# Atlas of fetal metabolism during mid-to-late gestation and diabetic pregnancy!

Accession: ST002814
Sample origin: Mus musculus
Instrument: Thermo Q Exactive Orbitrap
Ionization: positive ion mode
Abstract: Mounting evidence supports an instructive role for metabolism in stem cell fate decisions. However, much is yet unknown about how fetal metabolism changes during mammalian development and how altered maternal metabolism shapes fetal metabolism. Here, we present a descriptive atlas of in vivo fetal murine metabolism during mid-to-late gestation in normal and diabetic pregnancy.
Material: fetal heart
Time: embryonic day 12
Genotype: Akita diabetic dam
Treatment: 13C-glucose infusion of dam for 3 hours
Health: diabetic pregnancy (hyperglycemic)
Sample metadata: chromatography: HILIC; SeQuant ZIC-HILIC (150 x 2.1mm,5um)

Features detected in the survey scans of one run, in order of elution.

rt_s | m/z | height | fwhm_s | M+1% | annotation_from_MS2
479 | 367.1383 | 3.0e7 | 19 | 10 | C10H29N2O8P2+
479 | 184.0695 | 4.2e6 | 18 | 23 |
479 | 395.1600 | 2.6e6 | 25 | 13 |
479 | 184.0451 | 2.3e6 | 31 | 6 |
479 | 162.0758 | 1.1e6 | 12 | - |
479 | 118.0863 | 1.1e6 | 740 | - | C5H12NO2+
479 | 184.1407 | 8.8e5 | 28 | 6 |
479 | 427.1049 | 5.1e5 | 22 | 14 |
479 | 124.9994 | 3.1e5 | 25 | - |
482 | 184.0826 | 1.4e6 | 25 | - |
482 | 184.1044 | 7.2e5 | 22 | - |
482 | 184.0852 | 5.3e5 | 28 | - |
482 | 184.0872 | 4.0e5 | 19 | - |
482 | 184.0945 | 3.2e5 | 28 | - |
482 | 389.1204 | 2.9e5 | 19 | - |
482 | 184.0908 | 2.7e5 | 34 | - |
482 | 353.1074 | 2.5e5 | 22 | 33 |
485 | 118.0611 | 2.8e5 | 10 | - |
488 | 206.0549 | 9.7e5 | 31 | - |
488 | 168.0434 | 4.2e5 | 22 | - |
491 | 134.0446 | 3.9e6 | 22 | - |
491 | 176.1028 | 2.1e6 | 19 | 9 |
491 | 176.0551 | 2.0e6 | 22 | 11 |
491 | 135.0480 | 1.1e6 | 19 | - |
491 | 136.0513 | 5.5e5 | 22 | - |
491 | 158.0444 | 2.5e5 | 19 | - |
494 | 399.1434 | 4.0e6 | 22 | 18 | S-adenosyl-L-methionine, C15H22N6O5S [M+H]+
494 | 118.0612 | 6.1e5 | 16 | 6 |
494 | 245.1126 | 4.0e5 | 19 | 19 |
498 | 489.1134 | 9.5e5 | 19 | 16 | Citicoline, C14H26N4O11P2 [M+H]+
498 | 157.0799 | 4.1e5 | 71 | 13 |
501 | 173.0207 | 3.4e5 | 19 | 7 |
504 | 276.1183 | 4.6e5 | 19 | 18 | C10H18N3O6+
504 | 310.1123 | 2.6e5 | 22 | - |
507 | 231.0970 | 3.8e5 | 19 | 12 |
510 | 212.0431 | 5.9e6 | 19 | 4 |
510 | 423.0777 | 4.4e5 | 13 | 9 |
510 | 423.1297 | 4.3e5 | 16 | 13 |
514 | 608.0872 | 1.0e6 | 19 | 27 |
514 | 625.1138 | 3.8e5 | 19 | 27 |
514 | 192.0321 | 3.6e5 | 22 | 15 |
517 | 428.0356 | 3.5e5 | 22 | 11 |
520 | 353.0611 | 3.7e5 | 16 | - |
520 | 132.0766 | 3.6e5 | 13 | - |
526 | 142.0262 | 5.7e6 | 23 | 2 |
526 | 283.0448 | 1.1e6 | 19 | 4 |
526 | 353.1132 | 4.9e5 | 26 | 9 |
529 | 424.0634 | 4.1e5 | 16 | 7 |
529 | 164.0080 | 4.0e5 | 32 | - |
529 | 305.0266 | 3.0e5 | 23 | 5 |
539 | 234.0766 | 7.7e5 | 62 | 7 |
546 | 203.0523 | 9.4e5 | 17 | 6 |
546 | 447.0665 | 5.9e5 | 17 | 13 |
546 | 244.0786 | 3.7e5 | 17 | 8 |
549 | 104.0709 | 1.3e6 | 122 | - |
563 | 291.1292 | 2.5e5 | 17 | 25 |
566 | 584.0874 | 3.3e5 | 20 | 40 | Uridine diphosphate glucose, C15H24N2O17P2 [M+NH4]+
566 | 309.1648 | 2.5e5 | 23 | 29 |
569 | 337.1708 | 5.0e5 | 20 | 33 |
569 | 343.1910 | 2.7e5 | 20 | 8 |
582 | 278.0629 | 5.0e5 | 17 | 26 |
582 | 261.0364 | 3.0e5 | 20 | 22 |
582 | 508.0020 | 2.9e5 | 27 | 14 |
582 | 283.0182 | 2.8e5 | 20 | 24 |
589 | 175.1439 | 3.9e5 | 20 | 9 | C8H19N2O2+
599 | 305.0972 | 5.9e5 | 21 | 12 |
610 | 309.1648 | 2.6e5 | 20 | 16 |
610 | 212.0905 | 2.4e5 | 34 | - |
613 | 613.1578 | 5.4e6 | 20 | 26 |
613 | 307.0825 | 9.7e5 | 17 | 26 |
613 | 635.1399 | 7.0e5 | 20 | 25 |
620 | 203.1499 | 1.9e6 | 20 | 8 |
623 | 104.1187 | 2.6e5 | 17 | 5 |
627 | 104.1072 | 2.2e7 | 24 | 0 | C5H14NO [M]+
627 | 105.1105 | 1.2e6 | 24 | 2 |
630 | 104.0953 | 2.7e5 | 30 | 6 |
661 | 189.1595 | 9.1e5 | 21 | 9 | C9H21N2O2+
672 | 133.0970 | 2.9e6 | 28 | 7 |
672 | 116.0707 | 7.4e5 | 28 | 6 | C5H9NO2 [M+H]+
672 | 115.0867 | 2.5e5 | 28 | 5 |
689 | 369.2486 | 4.2e5 | 28 | 18 |
696 | 357.2485 | 8.1e5 | 28 | 19 |
696 | 189.1343 | 3.4e5 | 24 | 7 | Targinine, C7H16N4O2 [M+H]+
703 | 161.1282 | 9.8e5 | 24 | 7 | N-Methyllysine, C7H16N2O2 [M+H]+
710 | 179.1282 | 4.0e5 | 31 | 16 |
713 | 282.2784 | 7.9e5 | 31 | 18 |
747 | 147.1125 | 1.7e7 | 24 | 0 |
747 | 358.1996 | 1.9e6 | 24 | 14 |
747 | 169.0944 | 1.2e6 | 27 | - |
747 | 148.1158 | 1.1e6 | 24 | 3 |
747 | 130.0862 | 9.3e5 | 24 | 8 | C6H12NO2+
747 | 293.2175 | 4.5e5 | 17 | 12 |
747 | 191.0763 | 3.4e5 | 33 | 8 |
757 | 246.1807 | 5.7e5 | 27 | 11 | C11H24N3O3+
757 | 251.1595 | 2.9e5 | 24 | 29 | C10H23N2O5+
781 | 175.1186 | 1.7e7 | 30 | 8 |
781 | 197.1006 | 3.3e5 | 26 | 8 | Arginine, C6H14N4O2 [M+Na]+
781 | 176.1161 | 2.4e5 | 30 | 5 |
815 | 189.1343 | 2.2e6 | 24 | 8 | Homoarginine, C7H16N4O2 [M+H]+
839 | 257.9321 | 3.4e5 | 28 | - |
845 | 104.0708 | 5.1e5 | 260 | - |
1081 | 158.1649 | 4.5e5 | 72 | 9 | C8H20N3+
1105 | 128.9533 | 1.1e7 | 24 | 1 |
1105 | 168.9456 | 5.3e6 | 24 | 1 |
1105 | 234.9172 | 2.3e6 | 24 | 2 |
1105 | 296.9173 | 1.3e6 | 24 | 4 |
1105 | 274.9095 | 1.1e6 | 24 | 3 |
1105 | 318.8992 | 7.6e5 | 24 | 4 |
1105 | 274.9353 | 6.9e5 | 24 | 3 |
1105 | 106.9717 | 6.3e5 | 27 | - |
1105 | 380.8993 | 5.1e5 | 24 | 5 |
1105 | 358.9174 | 4.2e5 | 24 | 4 |
1105 | 340.8810 | 3.6e5 | 27 | 4 |
1105 | 212.9353 | 3.6e5 | 20 | - |
1105 | 526.8819 | 3.4e5 | 27 | 8 |
1105 | 252.9277 | 2.8e5 | 24 | - |
1105 | 402.8814 | 2.5e5 | 27 | 5 |
1123 | 184.9196 | 6.2e5 | 24 | - |
1123 | 78.9561 | 5.5e5 | 14 | - |
1126 | 144.9272 | 2.5e6 | 31 | 1 |
1130 | 94.9299 | 7.2e5 | 10 | - |
1133 | 78.9562 | 7.4e5 | 21 | - |
1133 | 200.8935 | 5.7e5 | 27 | - |
1136 | 160.9010 | 3.4e6 | 24 | 1 |
1136 | 216.8673 | 4.0e5 | 27 | - |
1140 | 176.8750 | 2.2e6 | 24 | 1 |
1140 | 94.9299 | 1.5e6 | 20 | - |
1140 | 138.9192 | 3.4e5 | 27 | - |
1143 | 250.0503 | 1.5e6 | 72 | 7 | C7H17KNO4S+
1367 | 212.0945 | 1.2e7 | 213 | 7 | C7H18NO4S+
1371 | 276.1950 | 4.8e5 | 23 | 17 | C17H26NO2+
1371 | 279.1583 | 2.9e5 | 20 | 16 |
1374 | 313.1424 | 6.9e5 | 23 | 20 |
1374 | 228.1953 | 5.8e5 | 23 | 14 | C13H26NO2+
1378 | 338.3406 | 3.1e5 | 17 | 24 | FA 22:1 amide, C22H43NO [M+H]+
1388 | 202.1797 | 5.7e5 | 42 | 11 |
1391 | 246.2420 | 2.3e5 | 17 | 13 | C14H32NO2+
